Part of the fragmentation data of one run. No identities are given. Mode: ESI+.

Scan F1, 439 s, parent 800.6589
strong (>30%): 184.073
medium (5-30%): 264.272 185.076 602.591 604.601 603.579 186.073 184.100 614.237 265.136 366.795 144.067 783.708 125.006 145.143 541.192 399.192
weak (<5%): 178.134 560.512 123.120 282.274 356.295

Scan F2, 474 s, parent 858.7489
strong (>30%): 560.500 184.073 561.505
medium (5-30%): 321.240 204.088 580.539 283.023 264.208 856.707 322.241 475.259 562.512 377.111 185.074 506.363 394.307 186.073 574.123 173.095 660.653 343.199 374.168

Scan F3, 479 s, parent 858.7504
strong (>30%): 184.073 560.499
medium (5-30%): 204.083 561.499 283.021 321.239 579.536 645.586 659.639 562.502 103.033 580.538 97.067 321.855 461.134 292.304 323.080 569.441 291.268 266.257 323.216 658.647

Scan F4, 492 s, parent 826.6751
strong (>30%): 184.072
medium (5-30%): 264.268 629.602 204.084 628.602 646.616 185.072 560.493 223.059 766.571 126.051 502.502 280.330 617.592 489.293 366.138 494.553
weak (<5%): 186.077 282.271 104.103 373.211 823.448

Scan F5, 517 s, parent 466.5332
strong (>30%): 466.534
medium (5-30%): 116.068 254.282 99.045 136.078 464.324 129.055 196.024 184.075 235.074 279.213 132.101 387.143 234.949 408.194 239.148 240.110 197.055 209.861 229.033 241.107 382.208

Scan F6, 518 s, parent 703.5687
strong (>30%): 184.072
medium (5-30%): 86.095 605.544 377.304 375.283 564.542 153.053 238.868 363.255 376.289 496.362 563.554 243.204 353.191 379.326 562.513 309.277 335.290 335.218 144.053 173.016 289.104

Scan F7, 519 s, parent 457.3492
strong (>30%): 457.349
medium (5-30%): 455.502 126.965 184.077 133.101 182.939 367.244 374.317 231.249 83.080 118.084 436.488 150.101 286.299 158.967 195.096 399.181 138.092 171.037 132.101 195.160 314.265

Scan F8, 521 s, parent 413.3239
strong (>30%): 413.324
medium (5-30%): 264.270 184.073 411.289 109.098 119.090 149.126 201.170 202.020 106.069 124.997 380.333 181.160 183.116 278.217 86.095 93.064 176.144 232.087 379.318 99.062 350.376

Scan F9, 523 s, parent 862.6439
strong (>30%): 184.073 603.529 284.000 604.540 605.547
medium (5-30%): 133.084 204.088 604.614 125.005 510.235 366.148 846.612 303.194 134.091 177.112 607.496 713.571 97.096 186.071 678.653 685.676 337.211

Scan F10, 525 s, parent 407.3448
strong (>30%): 184.069 405.297 264.269
medium (5-30%): 185.076 279.150 363.325 184.172 299.725 109.100 237.996 299.287 389.302 405.188 291.197 118.095 361.356 149.027 169.152 223.170 336.334 195.132 221.148

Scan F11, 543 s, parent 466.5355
strong (>30%): 466.535
medium (5-30%): 242.284 101.063 458.283 82.946 230.141 232.942 214.256 109.097 184.075 211.090 218.052 421.301 240.262 102.049 279.170 274.204 267.150 305.281 243.285 270.271 390.743

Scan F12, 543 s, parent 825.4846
strong (>30%): 184.072 305.981
medium (5-30%): 825.483 823.649 822.647 264.268 628.605 769.483 206.058 252.268 565.521 666.484 646.620 809.663 146.982 186.077 766.555 174.022 217.850 495.567 184.118 808.760

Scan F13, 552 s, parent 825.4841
strong (>30%): 184.072 305.979 822.641
medium (5-30%): 823.648 825.478 264.268 666.490 306.980 86.095 307.037 646.608 95.936 363.248 687.618 767.675 285.019 510.325 282.284 171.139 407.283 342.312 146.976

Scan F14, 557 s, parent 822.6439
strong (>30%): 184.072
medium (5-30%): 822.649 283.993 494.570 305.981 185.076 366.137 264.267 186.095 510.590 266.010 366.380 89.066 646.611 143.067 290.092 808.677 164.021 289.985 565.516 766.591 641.599

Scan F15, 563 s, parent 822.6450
strong (>30%): 184.073 822.643
medium (5-30%): 186.074 185.071 305.980 306.978 760.621 146.989 482.526 237.218 820.671 463.087 342.309 378.259 820.607 153.124 204.084 206.092 122.902 708.537 145.102 186.095

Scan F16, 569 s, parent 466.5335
strong (>30%): 466.535
medium (5-30%): 242.282 214.261
weak (<5%): 240.274 95.082 193.156 102.091 226.268 242.244 184.070 233.209 148.125 157.097 121.103 273.154 132.105 268.171 422.486 135.111 313.339 57.037 401.348

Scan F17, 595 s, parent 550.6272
strong (>30%): 550.630
medium (5-30%): 270.275 492.552 135.116 509.557 411.305 286.187 535.557 502.390 265.136 101.073 285.288 345.305 220.912 102.063 167.001 444.277 133.083 296.130 534.558 282.312 207.129

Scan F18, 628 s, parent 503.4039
strong (>30%): 503.407 501.419 501.506 109.061 500.526 447.294 80.035
medium (5-30%): 97.098 163.005 333.237 347.176 139.072 165.056 175.135 460.204 500.375 111.071 456.382 165.159 176.900 203.115 349.848

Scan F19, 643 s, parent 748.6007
strong (>30%): 184.073
medium (5-30%): 605.548 185.077 603.546 364.254 606.550 133.094 607.563 177.193
weak (<5%): 510.571 96.082 149.134 606.787 51.026 307.299 611.551 111.116 342.353 286.178 440.322 745.633 98.129

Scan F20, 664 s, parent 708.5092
strong (>30%): 184.073 607.391 551.325 663.452 495.269 664.458 608.397 124.081
medium (5-30%): 496.272 227.201 114.136 231.104 552.334 708.506 665.466 199.164 566.571 617.438 284.288 705.533 189.071 523.253

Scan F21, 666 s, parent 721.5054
strong (>30%): 184.073 663.455
medium (5-30%): 685.435 607.377 551.318 605.562 577.518 578.523 553.351 719.555 608.398 313.277 552.431 101.059 372.350 227.171 535.486 149.090 623.543 354.316 225.216 95.084

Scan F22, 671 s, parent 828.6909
strong (>30%): 184.072 264.269 648.632 166.096
medium (5-30%): 630.620 165.114 631.617 185.078 93.072 649.621 124.089 125.082 186.084 810.682 811.684 159.115 742.593 184.107 104.103 252.282 626.550 366.374

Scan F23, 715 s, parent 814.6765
strong (>30%): 184.072
medium (5-30%): 264.267 616.605 252.268 656.622 174.909 617.609 650.520 767.445 638.603 124.995 634.622 146.989 136.116 605.608 265.274 341.331 240.096 511.314 620.619 172.144 247.239

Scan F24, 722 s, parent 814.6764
strong (>30%): 184.072 264.268
medium (5-30%): 616.602 634.611 635.619 604.596 618.617 617.597 535.289 636.613 627.538 678.613 797.668 206.203 796.662 676.632 812.516 260.963 252.264 283.286 605.602 227.195

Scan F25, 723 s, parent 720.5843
strong (>30%): 184.073
medium (5-30%): 717.554 185.075 577.525 720.594 579.532 627.530 119.047 186.119 337.277 659.640 185.125 291.234 212.160 260.155 293.188 334.275 497.380 606.566 519.512 547.383 436.346

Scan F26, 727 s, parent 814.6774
strong (>30%): 184.072 264.268 634.614 616.605 635.612
medium (5-30%): 796.672 282.279 617.604 618.613 604.604 252.269 797.659 370.370 627.549 185.075 265.297 618.724 250.253 616.693 253.282 380.997 751.514

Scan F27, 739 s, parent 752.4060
strong (>30%): 709.380 711.380 710.384 184.071 712.387
medium (5-30%): 713.383 291.237 91.073 643.678 176.123 709.516 337.274 610.435 471.224 609.242 370.314 482.519 279.273 235.202 164.011 205.103 551.503

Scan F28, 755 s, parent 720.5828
strong (>30%): 184.072 577.520 578.520
medium (5-30%): 605.549 265.259 579.539 213.117 341.298 137.131 718.548 157.100 125.131 125.000 186.073 185.080 439.350 166.093 229.147 720.576 329.222 136.118 208.106

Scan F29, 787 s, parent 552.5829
strong (>30%): 550.629 509.536
medium (5-30%): 508.551 298.352 130.164 282.314 140.073 479.359 250.003 167.140 503.372 101.069 159.155 237.736 493.409 321.235 501.473 177.109 288.190 373.158 374.283 480.506

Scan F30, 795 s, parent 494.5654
strong (>30%): 494.565
medium (5-30%): 492.551 270.324 473.120 193.061 248.866
weak (<5%): 184.075 86.100 105.069 219.882 140.071 492.252 221.947 224.019 277.105 211.038 243.292 272.879 475.783 95.083 165.109 458.313

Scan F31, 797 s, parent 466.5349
strong (>30%): 466.535 184.072
medium (5-30%): 173.027 253.912 257.141 193.003 155.036 193.027 203.021 125.001 272.997 220.050 426.299 410.261 206.048 258.003 283.290 187.007 83.055 180.030 236.090 307.041

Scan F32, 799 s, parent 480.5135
strong (>30%): 480.512
medium (5-30%): 184.069 295.688 291.862 215.996 167.026 294.145 326.687 86.095 221.080 130.087 206.809 226.254 272.983 313.177 467.249 210.054 256.262 272.147 194.153 393.379 100.112

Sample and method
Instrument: maXis
Study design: Sputum samples from people with cystic fibrosis, healthy controls and a control group were grown in artificial media mimicking the CF lung at different pH values. The design tests how medium pH affects the metabolome of the resulting cultures. Raw sputum samples are also included.
This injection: run type: blank
Study: WinCF pH Experiments
Keywords: cystic fibrosis
